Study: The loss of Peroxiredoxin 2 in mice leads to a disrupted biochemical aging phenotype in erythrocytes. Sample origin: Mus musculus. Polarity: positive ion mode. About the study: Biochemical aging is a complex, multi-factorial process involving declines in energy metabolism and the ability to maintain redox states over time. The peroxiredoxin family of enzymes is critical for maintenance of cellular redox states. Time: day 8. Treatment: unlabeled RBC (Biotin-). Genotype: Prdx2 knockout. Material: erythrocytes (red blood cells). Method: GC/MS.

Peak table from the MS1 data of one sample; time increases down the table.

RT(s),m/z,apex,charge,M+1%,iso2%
226,68.5,9.2e4,-,-,-
226,206.6,2.7e5,-,-,-
226,146.4,2.7e5,-,-,-
226,280.7,1.4e5,-,-,-
227,190.4,8.0e4,-,-,-
227,104.7,7.5e4,-,-,-
227,120.1,1.9e5,1,14,7
227,105.1,1.3e5,-,-,-
229,209.1,8.9e4,-,-,-
230,84.2,1.3e5,-,-,-
230,282.1,1.3e5,-,-,-
230,145.3,9.6e4,-,-,-
230,116.0,1.4e5,-,-,-
230,158.0,1.2e5,1,17,-
230,130.8,9.8e4,-,-,-
230,71.3,8.2e4,-,-,-
230,131.1,7.3e4,-,-,-
232,142.1,1.3e5,-,-,-
233,170.2,1.2e5,-,-,-
233,191.4,7.4e4,-,-,-
233,50.4,9.7e4,-,-,-
233,169.5,2.8e5,-,-,-
233,125.6,1.7e5,-,-,-
233,99.1,1.6e5,-,-,-
233,189.2,6.8e4,-,-,-
233,196.9,6.7e4,-,-,-
233,68.3,2.3e5,-,-,-
233,55.2,2.3e5,-,-,-
233,54.1,2.2e5,-,-,-
233,84.1,2.0e5,-,-,-
233,114.1,1.8e5,-,-,-
233,182.3,1.6e5,-,-,-
233,113.0,1.4e5,-,-,-
233,149.1,1.2e5,-,-,-
233,51.1,1.1e5,-,-,-
233,97.0,1.1e5,-,-,-
233,52.2,9.0e4,-,-,-
233,53.2,8.4e4,-,-,-
233,98.1,8.3e4,-,-,-
233,106.1,7.6e4,-,-,-
233,154.2,7.0e4,-,-,-
234,96.0,8.1e4,-,-,-
234,193.1,1.1e5,-,-,-
235,120.0,2.2e5,-,-,-
235,146.6,2.0e5,-,-,-
235,282.2,1.6e5,-,-,-
235,119.2,9.6e4,-,-,-
235,249.0,8.3e4,-,-,-
235,265.3,7.3e4,-,-,-
235,283.2,9.5e4,-,-,-
235,104.2,8.7e4,-,-,-
235,145.6,7.2e4,-,-,-
235,132.9,8.8e4,-,-,-
237,206.2,8.3e4,-,-,-
237,248.2,1.3e5,-,-,-
237,146.0,8.8e4,-,-,-
237,116.1,8.2e4,-,-,-
237,68.5,9.2e4,-,-,-
238,281.5,1.0e5,-,-,-
238,187.6,7.5e4,-,-,-
238,172.1,6.9e4,-,-,-
238,267.2,6.9e4,-,-,-
238,70.1,1.3e5,-,-,-
238,55.1,8.9e4,-,-,-
238,143.0,1.2e5,-,-,-
238,128.0,8.0e4,-,-,-
240,96.3,8.9e4,-,-,-
241,71.7,1.6e5,-,-,-
241,251.3,6.9e4,-,-,-
241,209.1,9.6e4,-,-,-
242,133.0,1.0e5,-,-,-
242,84.2,9.0e4,-,-,-
242,98.1,2.6e5,1,10,-
242,55.2,1.8e5,-,-,-
242,125.3,1.8e5,-,-,-
242,124.0,1.7e5,-,-,-
242,68.2,1.5e5,-,-,-
242,54.2,1.4e5,-,-,-
242,113.2,1.2e5,-,-,-
242,66.1,1.1e5,-,-,-
242,96.1,1.1e5,-,-,-
242,57.1,1.0e5,-,-,-
242,52.1,7.4e4,-,-,-
242,50.3,6.7e4,-,-,-
243,70.0,2.7e5,-,-,-
243,85.2,9.1e4,-,-,-
243,141.1,1.1e5,-,-,-
244,87.2,8.1e4,-,-,-
244,248.1,3.2e5,-,-,-
244,249.1,1.6e5,-,-,-
245,137.0,1.7e5,-,-,-
245,172.0,1.4e5,-,-,-
245,144.2,3.2e5,-,-,-
245,192.2,3.1e5,-,-,-
245,70.1,3.0e5,-,-,-
245,265.2,2.9e5,-,-,-
245,189.1,2.7e5,-,-,-
245,134.1,2.1e5,-,-,-
245,172.5,2.0e5,-,-,-
245,316.1,2.0e5,-,-,-
245,205.3,1.7e5,-,-,-
245,57.1,1.7e5,-,-,-
245,105.0,1.7e5,-,-,-
245,86.1,1.6e5,-,-,-
245,155.1,1.5e5,-,-,-
245,191.2,1.4e5,-,-,-
245,190.1,1.4e5,-,-,-
245,89.1,1.4e5,-,-,-
245,136.1,1.3e5,-,-,-
245,250.3,1.2e5,-,-,-
245,196.0,1.2e5,-,-,-
245,66.1,1.1e5,-,-,-
245,206.2,1.1e5,-,-,-
245,122.1,1.1e5,-,-,-
245,85.2,9.9e4,-,-,-
245,195.2,9.8e4,-,-,-
245,129.1,9.5e4,-,-,-
245,103.9,9.1e4,-,-,-
245,123.0,7.9e4,-,-,-
245,194.2,7.7e4,-,-,-
245,142.7,7.5e4,-,-,-
245,171.3,7.4e4,-,-,-
245,331.2,7.4e4,-,-,-
245,187.4,7.2e4,-,-,-
245,128.5,6.7e4,-,-,-
245,107.0,6.7e4,-,-,-
245,91.1,6.7e4,-,-,-
246,121.0,3.3e5,-,-,-
246,116.1,2.2e5,-,-,-
246,220.2,2.1e5,-,-,-
246,63.1,1.7e5,-,-,-
246,103.1,1.6e5,-,-,-
246,61.1,1.6e5,-,-,-
246,117.9,1.6e5,-,-,-
246,87.0,1.5e5,-,-,-
246,55.1,1.5e5,-,-,-
246,177.1,1.5e5,-,-,-
246,205.0,1.4e5,-,-,-
246,104.2,1.3e5,-,-,-
246,154.3,1.3e5,-,-,-
246,170.1,1.1e5,-,-,-
246,129.6,1.1e5,-,-,-
246,193.2,1.1e5,-,-,-
246,143.1,1.0e5,-,-,-
246,60.1,1.0e5,-,-,-
246,142.2,9.8e4,-,-,-
246,246.2,9.1e4,-,-,-
246,68.4,7.6e4,-,-,-
247,56.2,1.8e5,-,-,-
247,194.2,7.5e4,-,-,-
248,102.1,1.3e5,-,-,-
248,96.1,9.5e4,-,-,-
248,78.2,6.8e4,-,-,-
250,296.2,8.6e4,1,29,-
250,295.1,2.3e5,-,-,-
250,95.8,7.7e4,-,-,-
250,206.3,1.9e5,-,-,-
250,189.0,9.8e4,-,-,-
251,191.7,7.7e4,-,-,-
251,75.9,7.3e4,-,-,-
252,188.3,1.6e5,-,-,-
252,225.3,1.2e5,-,-,-
252,116.0,8.0e4,-,-,-
252,65.8,7.2e4,-,-,-
252,225.0,2.2e5,1,26,-
252,221.1,1.4e5,1,17,-
252,105.2,8.4e4,-,-,-
252,151.1,7.9e4,-,-,-
253,96.2,7.0e4,-,-,-
253,205.4,8.7e4,-,-,-
253,119.6,7.0e4,-,-,-
254,56.1,1.3e5,-,-,-
254,189.2,7.5e4,-,-,-
254,84.1,7.2e4,-,-,-
254,115.1,7.1e4,-,-,-
254,58.1,1.2e5,-,-,-
254,71.2,7.1e4,-,-,-
255,172.2,2.6e5,1,17,-
255,146.2,9.2e4,-,-,-
255,128.4,7.2e4,-,-,-
255,187.3,8.3e4,-,-,-
255,68.2,6.9e4,-,-,-
256,280.8,9.5e4,-,-,-
256,65.9,9.3e4,-,-,-
256,120.1,1.1e5,-,-,-
257,191.2,1.9e5,-,-,-
257,188.2,1.7e5,-,-,-
258,57.1,1.7e5,-,-,-
259,68.4,9.6e4,-,-,-
259,116.1,7.9e4,-,-,-
259,205.7,9.5e4,-,-,-
259,295.1,2.0e5,1,33,24
259,206.1,1.1e5,-,-,-
259,280.9,9.7e4,-,-,-
260,209.1,2.1e5,-,-,-
260,190.9,1.7e5,-,-,-
260,155.1,7.0e4,-,-,-
260,170.2,1.1e5,-,-,-
260,84.1,8.0e4,-,-,-
261,86.1,1.7e5,-,-,-
